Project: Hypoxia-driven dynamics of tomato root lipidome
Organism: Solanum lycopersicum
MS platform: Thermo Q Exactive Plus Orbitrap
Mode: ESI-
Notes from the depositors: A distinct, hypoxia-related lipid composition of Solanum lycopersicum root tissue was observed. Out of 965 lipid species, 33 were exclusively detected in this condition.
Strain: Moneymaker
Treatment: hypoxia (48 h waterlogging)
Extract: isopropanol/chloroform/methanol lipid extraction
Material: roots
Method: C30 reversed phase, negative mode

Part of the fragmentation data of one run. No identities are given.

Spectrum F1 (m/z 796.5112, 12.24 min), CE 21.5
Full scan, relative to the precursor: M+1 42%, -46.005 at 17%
S over 20%: [796.513 279.233]
M 5 to 20%: [277.216 112.984]

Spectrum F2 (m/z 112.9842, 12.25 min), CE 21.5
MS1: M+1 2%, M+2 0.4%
S over 20%: [68.994]
M 5 to 20%: [112.984]

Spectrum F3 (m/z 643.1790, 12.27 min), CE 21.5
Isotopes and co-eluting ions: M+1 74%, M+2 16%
S over 20%: [158.974 115.919 100.932]
M 5 to 20%: [451.381 391.226 363.194 279.232 227.201 187.097 152.995]
W up to 5%: [479.372 255.232 241.217]

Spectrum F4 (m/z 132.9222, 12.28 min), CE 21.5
S over 20%: [115.919]
M 5 to 20%: [132.922 116.919 100.932]

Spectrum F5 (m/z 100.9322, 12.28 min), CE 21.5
S over 20%: [100.932]
W up to 5%: [83.930]

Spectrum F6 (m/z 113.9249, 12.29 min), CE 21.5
S over 20%: [113.925 69.998 68.994]
M 5 to 20%: [97.930]

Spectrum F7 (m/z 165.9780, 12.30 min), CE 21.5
S over 20%: [165.978 69.002]
M 5 to 20%: [68.997]
W up to 5%: [121.904]

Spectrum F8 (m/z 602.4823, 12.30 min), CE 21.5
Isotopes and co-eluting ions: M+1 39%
S over 20%: [602.482]
M 5 to 20%: [66.944]
W up to 5%: [240.138]

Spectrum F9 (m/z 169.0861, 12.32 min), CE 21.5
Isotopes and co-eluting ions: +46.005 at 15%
S over 20%: [169.086 125.096]
M 5 to 20%: [125.060 97.064 83.049 71.049]

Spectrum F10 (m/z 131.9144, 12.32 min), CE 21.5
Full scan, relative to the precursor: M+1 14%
S over 20%: [115.919]
M 5 to 20%: [100.932 99.924]

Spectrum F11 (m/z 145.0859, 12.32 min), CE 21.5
S over 20%: [115.919 100.932]
M 5 to 20%: [116.919 99.924]
W up to 5%: [116.927 101.932]

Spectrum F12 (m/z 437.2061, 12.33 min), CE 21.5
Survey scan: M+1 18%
S over 20%: [112.984]
M 5 to 20%: [370.189 68.994]

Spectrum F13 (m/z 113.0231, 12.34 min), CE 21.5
S over 20%: [68.994]

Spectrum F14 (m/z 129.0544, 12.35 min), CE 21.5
S over 20%: [129.055 101.023 99.924 85.028 84.937]

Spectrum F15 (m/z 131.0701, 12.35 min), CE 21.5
S over 20%: [131.070 113.925 99.924 87.044]
M 5 to 20%: [113.023 85.064 75.969]

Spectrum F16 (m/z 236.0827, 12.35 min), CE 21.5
S over 20%: [236.084 178.040 176.024 174.009 103.919]
M 5 to 20%: [204.939 190.927 145.929 135.992 91.930 87.924 79.033 60.900]

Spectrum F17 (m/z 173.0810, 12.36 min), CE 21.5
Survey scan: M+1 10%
S over 20%: [173.081 116.927 115.919 111.080 99.924]
M 5 to 20%: [129.878 100.932 59.012]
W up to 5%: [129.935 129.091 129.054]

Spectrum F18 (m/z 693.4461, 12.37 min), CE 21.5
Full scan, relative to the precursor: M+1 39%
S over 20%: [433.235 431.221 415.226 413.210 279.233 277.217 255.233 227.201 152.995 78.958]
M 5 to 20%: [465.258 415.281 391.226 77.054]
W up to 5%: [241.220 171.005 96.968]

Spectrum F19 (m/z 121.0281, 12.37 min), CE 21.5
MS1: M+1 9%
S over 20%: [121.028]
M 5 to 20%: [94.028]
W up to 5%: [75.930]

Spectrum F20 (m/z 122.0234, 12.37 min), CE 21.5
S over 20%: [122.023 94.028 69.008 69.004]
W up to 5%: [119.848 92.975 52.995]

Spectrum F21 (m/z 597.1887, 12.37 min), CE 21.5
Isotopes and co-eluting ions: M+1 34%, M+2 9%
S over 20%: [158.974 115.919 100.932]
M 5 to 20%: [129.054 112.984]
W up to 5%: [354.967 264.209 118.025]

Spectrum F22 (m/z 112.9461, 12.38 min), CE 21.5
S over 20%: [68.994]

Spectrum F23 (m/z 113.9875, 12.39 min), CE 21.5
S over 20%: [97.930 69.998 68.994]
M 5 to 20%: [113.988]

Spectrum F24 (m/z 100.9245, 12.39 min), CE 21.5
S over 20%: [100.932 100.925 99.924]
W up to 5%: [101.023 100.967 100.959]

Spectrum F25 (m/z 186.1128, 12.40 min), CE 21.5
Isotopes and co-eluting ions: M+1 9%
S over 20%: [186.113 158.892 125.096]
M 5 to 20%: [142.897]
W up to 5%: [169.087 139.888]

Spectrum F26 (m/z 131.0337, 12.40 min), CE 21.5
S over 20%: [131.033 113.925 99.924 87.044 85.064]
M 5 to 20%: [59.012]

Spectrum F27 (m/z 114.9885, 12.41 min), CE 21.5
S over 20%: [99.924 68.994]
M 5 to 20%: [97.930]

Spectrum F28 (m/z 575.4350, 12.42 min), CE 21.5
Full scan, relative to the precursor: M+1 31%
S over 20%: [575.435 241.217]
M 5 to 20%: [333.211 63.939]

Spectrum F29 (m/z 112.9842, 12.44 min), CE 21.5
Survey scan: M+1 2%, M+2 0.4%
S over 20%: [68.994]
M 5 to 20%: [112.984]

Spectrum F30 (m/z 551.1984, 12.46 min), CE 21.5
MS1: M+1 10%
S over 20%: [112.984 70.881]
M 5 to 20%: [423.075 322.880 87.017 68.994]
